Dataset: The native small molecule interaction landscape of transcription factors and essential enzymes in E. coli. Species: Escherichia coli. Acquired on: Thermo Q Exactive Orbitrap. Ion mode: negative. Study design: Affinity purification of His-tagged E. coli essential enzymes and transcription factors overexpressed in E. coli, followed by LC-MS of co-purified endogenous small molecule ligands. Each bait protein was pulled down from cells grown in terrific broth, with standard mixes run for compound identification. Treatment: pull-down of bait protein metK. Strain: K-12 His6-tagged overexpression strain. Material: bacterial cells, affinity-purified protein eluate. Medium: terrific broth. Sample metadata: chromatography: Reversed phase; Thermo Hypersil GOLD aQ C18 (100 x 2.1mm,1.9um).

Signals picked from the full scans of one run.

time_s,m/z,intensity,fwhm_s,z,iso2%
318,176.935,4.0e4,16,-,-
318,172.974,2.2e4,191,-,-
318,157.013,2.0e4,53,-,-
318,210.040,1.9e4,22,-,-
318,204.087,1.7e4,24,-,-
318,210.931,1.6e4,25,-,-
318,211.060,1.5e4,22,-,-
319,294.831,4.5e4,10,-,-
319,214.858,4.2e4,22,-,-
319,351.860,2.6e4,28,-,-
319,218.851,2.5e4,18,-,-
319,207.050,2.4e4,191,-,-
319,368.870,2.3e4,20,-,-
319,188.100,2.1e4,15,-,-
319,162.018,2.0e4,216,-,-
319,195.138,1.8e4,19,-,-
319,359.207,1.6e4,8,-,-
319,149.096,1.5e4,11,-,-
319,132.065,1.4e4,10,-,-
319,281.160,1.4e4,9,-,-
321,217.853,1.0e5,19,-,-
321,256.846,5.9e4,20,-,-
321,240.087,5.0e4,19,-,-
321,180.841,4.2e4,20,-,-
321,178.843,3.7e4,25,-,-
321,205.034,1.6e4,29,-,-
321,202.108,1.5e4,16,-,-
321,250.144,1.5e4,22,-,-
322,172.105,2.5e4,322,-,-
322,343.176,1.7e4,19,-,-
322,107.049,1.3e4,8,-,-
323,278.828,2.1e4,21,-,-
323,225.185,1.7e4,30,-,-
323,168.056,1.3e4,13,-,-
324,147.019,7.5e4,434,-,-
324,340.794,2.2e4,20,-,-
324,131.053,1.9e4,224,-,-
326,137.096,1.9e4,42,-,-
328,274.880,6.9e4,34,-,-
328,286.002,4.7e4,28,-,-
328,221.117,1.9e4,51,-,-
328,150.956,1.9e4,29,-,-
328,303.108,1.6e4,13,-,-
328,162.981,1.6e4,8,-,-
328,334.797,1.5e4,9,-,-
328,148.039,1.3e4,10,-,-
329,125.899,9.0e4,28,-,-
329,137.891,3.3e4,37,-,-
329,165.003,2.2e4,192,-,-
329,300.810,1.9e4,19,-,-
329,123.080,1.9e4,76,-,-
329,359.171,1.9e4,9,-,-
331,241.870,2.7e4,33,-,-
331,285.207,2.5e4,6,-,-
331,138.909,2.2e4,47,-,-
331,337.796,2.0e4,19,-,-
331,338.795,1.9e4,21,-,-
331,144.102,1.9e4,8,-,-
331,269.077,1.8e4,18,-,-
331,219.050,1.7e4,61,-,-
331,144.054,1.7e4,28,-,-
331,228.160,1.6e4,10,-,-
332,119.052,9.1e4,111,-,-
332,269.176,1.9e4,38,-,-
333,179.074,1.0e5,8,-,-
333,215.164,5.7e4,9,-,-
333,150.063,1.5e4,6,-,-
333,1381.968,1.5e4,9,-,-
334,195.138,2.0e4,18,-,-
334,223.097,1.7e4,101,-,-
334,154.964,1.4e4,16,-,-
336,191.070,1.6e4,15,-,-
336,245.139,1.5e4,10,-,-
337,345.155,2.4e4,135,-,-
337,299.113,1.9e4,131,-,-
337,162.018,1.9e4,58,-,-
337,195.029,1.9e4,8,-,-
337,237.134,1.7e4,48,-,-
338,277.144,7.8e4,6,-,-
338,139.050,1.8e4,278,-,-
338,194.045,1.7e4,16,-,-
338,188.100,1.4e4,11,-,-
339,167.037,7.5e4,67,-,-
339,135.047,2.0e4,8,-,-
339,145.068,1.6e4,14,-,-
341,150.008,2.2e4,94,-,-
341,210.113,1.7e4,13,-,-
342,284.867,4.2e4,38,-,-
342,158.992,2.3e4,71,-,-
342,226.108,1.6e4,28,-,-
342,207.102,1.4e4,20,-,-
343,327.254,2.4e4,11,-,-
343,251.128,1.5e4,9,-,-
343,456.803,1.4e4,10,-,-
345,180.988,5.8e4,32,-,-
345,166.956,2.3e4,24,-,-
345,350.838,2.1e4,27,-,-
345,131.053,1.8e4,30,-,-
345,194.988,1.4e4,10,-,-
345,228.160,1.4e4,15,-,-
346,244.985,1.1e5,13,-,-
346,178.902,8.0e4,53,-,-
346,401.327,2.8e4,304,-,-
346,190.954,2.4e4,34,-,-
346,140.977,2.1e4,28,-,-
346,390.831,2.0e4,24,-,-
346,148.039,1.3e4,10,-,-
347,137.096,1.6e4,11,-,-
348,122.966,6.3e4,35,-,-
348,302.985,2.2e4,44,-,-
348,221.066,2.0e4,33,-,-
348,303.108,1.5e4,13,-,-
350,125.899,8.5e4,18,-,-
350,244.874,4.9e4,47,-,-
350,144.974,1.8e4,22,-,-
350,181.050,1.8e4,42,-,-
350,263.113,1.7e4,25,-,-
351,184.967,3.8e4,37,-,-
351,163.079,2.1e4,53,-,-
351,206.949,1.6e4,16,-,-
351,214.859,1.5e4,14,-,-
351,202.108,1.4e4,15,-,-
352,334.896,5.3e4,24,-,-
352,400.867,3.5e4,23,-,-
352,161.063,2.8e4,47,-,-
352,109.028,1.8e4,263,-,-
352,257.239,1.6e4,39,-,-
353,188.938,4.8e4,34,-,-
353,294.903,3.2e4,23,-,-
353,187.115,1.9e4,38,-,-
353,234.932,1.6e4,18,-,-
355,440.860,2.1e4,11,-,-
356,160.083,3.4e4,20,-,-
356,117.045,1.5e4,24,-,-
356,242.103,1.4e4,11,-,-
357,271.155,1.8e4,17,-,-
359,147.080,2.6e4,19,-,-
360,237.113,3.5e4,28,-,-
360,311.223,2.0e4,10,-,-
361,195.138,2.0e4,15,-,-
361,231.050,1.8e4,14,-,-
361,250.144,1.7e4,15,-,-
361,343.139,1.5e4,8,-,-
362,271.191,3.9e4,13,-,-
362,188.100,1.7e4,14,-,-
364,125.899,9.1e4,24,-,-
364,135.029,5.6e4,205,-,-
364,433.244,2.0e4,20,-,-
364,204.087,1.7e4,18,-,-
364,249.098,1.6e4,17,-,-
364,253.082,1.4e4,11,-,-
365,150.055,2.3e4,206,-,-
365,195.065,2.2e4,296,-,-
365,233.066,2.0e4,22,-,-
366,175.087,3.6e4,9,-,-
366,307.139,2.0e4,15,-,-
366,199.006,1.8e4,14,-,-
367,196.024,1.8e4,6,-,-
367,224.092,1.7e4,9,-,-
367,226.108,1.7e4,6,-,-
369,166.992,6.0e4,10,-,-
369,167.107,1.8e4,13,-,-
369,144.054,1.8e4,10,-,-
369,237.134,1.7e4,8,-,-
369,230.945,1.7e4,16,-,-
369,130.991,1.6e4,10,-,-
370,163.024,3.9e4,217,-,-
370,175.024,3.6e4,194,-,-
370,195.050,2.5e4,29,-,-
370,133.065,1.6e4,20,-,-
370,132.866,1.5e4,9,-,-
371,230.985,1.1e5,11,-,-
371,270.207,5.0e4,6,-,-
371,157.013,1.9e4,22,-,-
371,201.149,1.8e4,23,-,-
371,281.139,1.7e4,30,-,-
372,191.019,6.9e4,39,-,-
372,176.935,2.7e4,18,-,-
372,107.049,1.7e4,8,-,-
372,137.096,1.6e4,13,-,-
374,327.181,6.9e4,8,-,-
374,297.170,4.0e4,11,-,-
374,330.999,3.0e4,299,-,-
374,118.040,2.6e4,302,-,-
374,305.124,2.1e4,22,-,-
374,403.197,2.0e4,21,-,-
374,144.073,1.9e4,59,-,-
374,125.034,1.8e4,10,-,-
375,196.884,2.5e4,9,-,-
375,295.155,2.4e4,9,-,-
375,146.045,2.3e4,309,-,-
375,193.035,1.9e4,43,-,-
375,158.992,1.9e4,8,-,-
376,193.090,1.1e5,6,-,-
376,350.860,1.1e5,47,-,-
376,196.894,3.9e4,18,-,-
376,368.870,2.6e4,10,-,-
376,174.048,2.1e4,51,-,-
376,207.102,2.1e4,15,-,-
376,150.956,1.9e4,41,-,-
